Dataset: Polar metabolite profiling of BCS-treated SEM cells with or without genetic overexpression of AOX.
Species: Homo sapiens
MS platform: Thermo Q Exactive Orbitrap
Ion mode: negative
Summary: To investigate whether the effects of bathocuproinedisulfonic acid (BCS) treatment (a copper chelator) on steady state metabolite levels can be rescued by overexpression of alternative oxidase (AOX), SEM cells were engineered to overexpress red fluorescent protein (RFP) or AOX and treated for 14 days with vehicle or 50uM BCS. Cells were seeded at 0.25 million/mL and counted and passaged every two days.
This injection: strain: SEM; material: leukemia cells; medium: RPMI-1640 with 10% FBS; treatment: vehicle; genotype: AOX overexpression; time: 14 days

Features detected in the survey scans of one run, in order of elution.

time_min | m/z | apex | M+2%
4.32 | 394.741 | 1.3e6 | -
4.32 | 228.008 | 1.1e6 | -
4.32 | 263.972 | 9.1e5 | -
4.35 | 229.998 | 1.2e6 | -
4.35 | 141.985 | 9.0e5 | -
4.37 | 138.942 | 1.0e6 | -
4.37 | 139.029 | 9.8e5 | -
4.39 | 260.013 | 7.6e5 | -
4.42 | 351.010 | 6.9e5 | -
4.45 | 812.924 | 1.4e6 | -
4.45 | 258.873 | 7.7e5 | -
4.45 | 215.987 | 6.6e5 | -
4.47 | 88.107 | 1.1e6 | -
4.49 | 218.990 | 1.3e6 | -
4.49 | 257.930 | 1.2e6 | -
4.49 | 260.094 | 8.1e5 | -
4.52 | 306.842 | 1.1e6 | -
4.52 | 275.012 | 7.7e5 | -
4.54 | 139.029 | 1.2e6 | -
4.56 | 303.957 | 7.0e5 | -
4.57 | 367.007 | 9.2e5 | -
4.57 | 259.094 | 7.7e5 | -
4.62 | 154.993 | 1.3e6 | -
4.62 | 228.008 | 1.3e6 | -
4.62 | 260.969 | 1.1e6 | -
4.64 | 123.009 | 1.2e6 | -
4.69 | 170.991 | 1.3e6 | -
4.69 | 151.994 | 1.2e6 | -
4.71 | 429.936 | 9.7e5 | -
4.79 | 247.977 | 1.2e6 | -
4.79 | 263.973 | 8.2e5 | -
4.81 | 338.958 | 9.9e5 | -
4.86 | 88.106 | 1.4e6 | -
4.86 | 305.978 | 1.2e6 | -
4.86 | 138.942 | 9.4e5 | -
4.91 | 151.994 | 1.0e6 | -
4.93 | 260.013 | 8.0e5 | -
4.98 | 241.974 | 1.2e6 | -
4.98 | 258.101 | 1.2e6 | -
5.00 | 259.949 | 5.3e5 | -
5.01 | 278.997 | 9.7e5 | -
5.01 | 258.041 | 9.0e5 | -
5.03 | 303.957 | 8.5e5 | -
5.06 | 228.008 | 1.2e6 | -
5.10 | 260.013 | 9.2e5 | -
5.10 | 246.985 | 1.0e6 | -
5.15 | 78.905 | 1.3e6 | -
5.18 | 306.842 | 9.2e5 | -
5.20 | 138.942 | 1.1e6 | -
5.20 | 201.996 | 8.6e5 | -
5.20 | 263.972 | 8.5e5 | -
5.23 | 88.218 | 9.2e5 | -
5.23 | 258.874 | 9.1e5 | -
5.25 | 243.988 | 1.2e6 | -
5.27 | 275.013 | 1.1e6 | -
5.32 | 108.003 | 1.3e6 | -
5.37 | 138.943 | 1.2e6 | -
5.37 | 197.006 | 1.1e6 | -
5.37 | 167.005 | 1.0e6 | -
5.37 | 307.128 | 9.8e5 | -
5.40 | 263.973 | 7.7e5 | -
5.45 | 247.977 | 1.4e6 | -
5.45 | 200.013 | 1.3e6 | -
5.47 | 214.995 | 1.4e6 | -
5.47 | 108.003 | 1.3e6 | -
5.52 | 243.985 | 1.3e6 | -
5.59 | 241.974 | 1.4e6 | -
5.59 | 138.942 | 1.2e6 | -
5.62 | 154.993 | 1.4e6 | -
5.64 | 206.990 | 1.4e6 | -
5.64 | 307.128 | 1.1e6 | -
5.64 | 353.974 | 1.1e6 | -
5.66 | 258.026 | 1.3e6 | -
5.66 | 247.977 | 1.2e6 | -
5.69 | 243.989 | 1.0e6 | -
5.71 | 229.999 | 8.0e5 | -
5.74 | 138.968 | 1.4e6 | -
5.79 | 126.986 | 1.2e6 | -
5.79 | 182.995 | 1.1e6 | -
5.79 | 812.923 | 9.8e5 | -
5.81 | 273.005 | 1.3e6 | -
5.81 | 283.264 | 1.1e6 | -
5.81 | 273.999 | 1.0e6 | -
5.81 | 416.947 | 8.8e5 | -
5.81 | 183.987 | 6.5e5 | -
5.81 | 299.034 | 4.7e5 | -
5.84 | 182.999 | 1.4e6 | -
5.84 | 75.009 | 8.4e5 | -
5.84 | 761.971 | 5.7e5 | -
5.84 | 199.170 | 5.5e5 | -
5.84 | 587.995 | 4.8e5 | -
5.84 | 625.951 | 4.2e5 | -
5.84 | 93.034 | 4.1e5 | -
5.84 | 278.011 | 3.2e5 | -
5.85 | 394.897 | 5.8e5 | -
5.85 | 382.964 | 2.2e5 | -
5.86 | 379.978 | 1.2e6 | -
5.86 | 145.014 | 8.7e5 | -
5.86 | 286.919 | 5.1e5 | -
5.86 | 108.003 | 4.3e5 | -
5.86 | 166.015 | 3.3e5 | -
5.86 | 288.917 | 3.3e5 | -
5.86 | 169.000 | 3.1e5 | -
5.86 | 196.040 | 3.1e5 | -
5.86 | 257.874 | 2.9e5 | -
5.86 | 378.970 | 2.4e5 | -
5.86 | 271.035 | 1.7e5 | -
5.86 | 237.124 | 1.6e5 | -
5.86 | 245.039 | 1.5e5 | -
5.88 | 365.997 | 6.4e5 | -
5.88 | 246.005 | 1.8e5 | -
5.88 | 91.022 | 1.1e6 | -
5.88 | 293.176 | 4.4e5 | -
5.88 | 199.991 | 2.7e5 | -
5.88 | 584.976 | 2.4e5 | -
5.88 | 125.047 | 2.2e5 | -
5.88 | 297.047 | 1.8e5 | -
5.88 | 143.071 | 1.7e5 | -
5.88 | 125.010 | 1.3e5 | -
5.88 | 277.144 | 1.1e5 | -
5.91 | 165.997 | 6.0e5 | -
5.91 | 129.056 | 2.4e5 | -
5.91 | 223.028 | 1.7e5 | -
5.91 | 139.010 | 1.5e5 | -
5.93 | 87.009 | 8.9e5 | -
5.93 | 120.999 | 6.5e5 | -
5.93 | 369.004 | 2.8e5 | -
5.93 | 284.268 | 2.7e5 | -
5.93 | 114.019 | 2.7e5 | -
5.93 | 165.019 | 2.6e5 | -
5.93 | 122.007 | 2.0e5 | -
5.93 | 103.040 | 1.8e5 | -
5.93 | 418.044 | 1.8e5 | -
5.93 | 241.020 | 1.6e5 | -
5.93 | 291.007 | 1.5e5 | -
5.93 | 95.980 | 1.3e5 | -
5.93 | 249.150 | 1.1e5 | -
5.96 | 129.092 | 3.6e5 | -
5.96 | 76.970 | 2.2e5 | -
5.96 | 199.022 | 2.0e5 | -
5.96 | 193.024 | 1.9e5 | -
5.96 | 264.160 | 1.8e5 | -
5.96 | 156.001 | 1.6e5 | -
5.96 | 185.155 | 1.2e5 | -
5.98 | 246.023 | 4.8e5 | -
5.98 | 368.010 | 4.9e5 | -
5.98 | 289.037 | 4.2e5 | -
5.98 | 144.030 | 3.3e5 | -
5.98 | 131.023 | 3.1e5 | -
5.98 | 242.176 | 1.6e5 | -
5.98 | 339.200 | 1.3e5 | -
5.98 | 400.033 | 7.0e4 | -
6.01 | 373.022 | 4.8e5 | -
6.01 | 220.179 | 3.9e5 | -
6.01 | 108.003 | 3.2e5 | -
6.01 | 228.993 | 2.5e5 | -
6.01 | 84.332 | 2.3e5 | -
6.01 | 154.048 | 1.5e5 | -
6.01 | 222.982 | 1.2e5 | -
6.01 | 248.002 | 9.8e4 | -
6.03 | 395.174 | 7.9e5 | -
6.03 | 395.035 | 6.9e5 | -
6.03 | 257.953 | 6.7e5 | -
6.03 | 426.937 | 6.7e5 | -
6.03 | 277.994 | 4.2e5 | -
6.03 | 245.981 | 4.0e5 | -
6.03 | 258.091 | 2.8e5 | -
6.03 | 244.974 | 2.4e5 | -
6.03 | 228.978 | 1.2e5 | -
6.03 | 153.993 | 5.3e5 | -
6.03 | 178.992 | 5.3e5 | -
6.03 | 256.236 | 4.3e5 | -
6.03 | 229.977 | 4.1e5 | -
6.03 | 348.996 | 2.9e5 | -
6.03 | 73.029 | 2.9e5 | -
6.03 | 325.185 | 2.8e5 | -
6.03 | 152.985 | 2.7e5 | -
6.03 | 321.046 | 2.6e5 | -
6.03 | 90.028 | 1.9e5 | -
6.03 | 88.988 | 1.9e5 | -
6.03 | 210.983 | 1.8e5 | -
6.03 | 608.975 | 1.5e5 | -
6.03 | 415.009 | 1.5e5 | -
6.03 | 244.007 | 1.5e5 | -
6.03 | 103.004 | 1.3e5 | -
6.03 | 171.015 | 1.3e5 | -
6.03 | 94.996 | 1.3e5 | -
6.03 | 100.004 | 1.3e5 | -
6.03 | 381.078 | 1.2e5 | -
6.03 | 241.217 | 1.2e5 | -
6.03 | 372.026 | 1.2e5 | -
6.03 | 230.019 | 1.1e5 | -
6.03 | 274.988 | 1.0e5 | -
6.06 | 364.052 | 1.1e6 | -
6.06 | 226.996 | 6.8e5 | -
6.06 | 115.004 | 6.3e5 | -
6.06 | 208.986 | 4.5e5 | -
6.06 | 112.012 | 3.9e5 | -
6.06 | 423.059 | 2.0e5 | -
6.06 | 281.248 | 1.7e5 | -
